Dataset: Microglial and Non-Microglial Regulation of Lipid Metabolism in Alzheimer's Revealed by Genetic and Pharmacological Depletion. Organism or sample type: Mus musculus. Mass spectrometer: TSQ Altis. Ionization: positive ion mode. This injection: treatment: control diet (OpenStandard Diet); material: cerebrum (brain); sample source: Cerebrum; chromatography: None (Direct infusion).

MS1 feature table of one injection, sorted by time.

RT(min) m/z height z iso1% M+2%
6.72 919.1 6.9e4 - - -
6.72 607.0 6.6e4 - - -
6.73 828.1 1.3e5 - - -
6.73 921.5 1.0e5 - - -
6.73 636.8 1.0e5 - - -
6.73 881.5 9.6e4 - - -
6.73 950.6 9.2e4 - - -
6.73 928.3 9.2e4 - - -
6.73 975.7 8.2e4 - - -
6.73 977.8 8.1e4 - - -
6.73 902.0 8.1e4 - - -
6.73 991.0 7.9e4 - - -
6.73 873.1 7.7e4 - - -
6.75 894.1 9.9e4 - - -
6.75 978.9 8.2e4 - - -
6.75 923.3 7.5e4 - - -
6.76 729.6 1.3e5 - - -
6.76 745.4 1.2e5 - - -
6.77 888.4 1.1e5 - - -
6.77 608.7 1.0e5 - - -
6.77 714.7 8.9e4 - - -
6.77 626.5 8.3e4 - - -
6.77 855.2 6.9e4 - - -
6.79 664.1 9.9e4 - - -
6.79 763.8 9.2e4 - - -
6.79 985.1 8.4e4 - - -
6.79 602.9 8.3e4 - - -
6.79 963.7 8.1e4 - - -
6.79 675.9 7.5e4 - - -
6.80 698.3 1.2e5 - - -
6.80 823.3 1.2e5 - - -
6.80 970.3 1.1e5 - - -
6.80 922.0 8.7e4 - - -
6.80 951.2 8.4e4 - - -
6.80 992.6 7.1e4 - - -
6.81 947.8 1.2e5 - - -
6.81 708.0 1.0e5 - - -
6.81 851.3 1.0e5 - - -
6.83 862.3 9.7e4 - - -
6.83 982.3 9.2e4 - - -
6.83 984.1 7.6e4 - - -
6.83 684.2 7.4e4 - - -
6.84 929.6 9.5e4 - - -
6.84 986.5 9.4e4 - - -
6.84 902.8 7.6e4 1 89 -
6.85 899.9 1.3e5 - - -
6.85 993.3 1.0e5 - - -
6.85 718.4 9.7e4 - - -
6.87 672.8 1.3e5 - - -
6.87 918.2 8.2e4 - - -
6.88 992.5 7.1e4 - - -
6.89 677.3 1.0e5 - - -
6.89 882.9 9.5e4 - - -
6.89 666.3 8.0e4 - - -
6.89 638.9 7.3e4 - - -
6.92 976.1 8.6e4 - - -
6.92 999.5 7.6e4 - - -
6.92 982.6 6.1e4 - - -
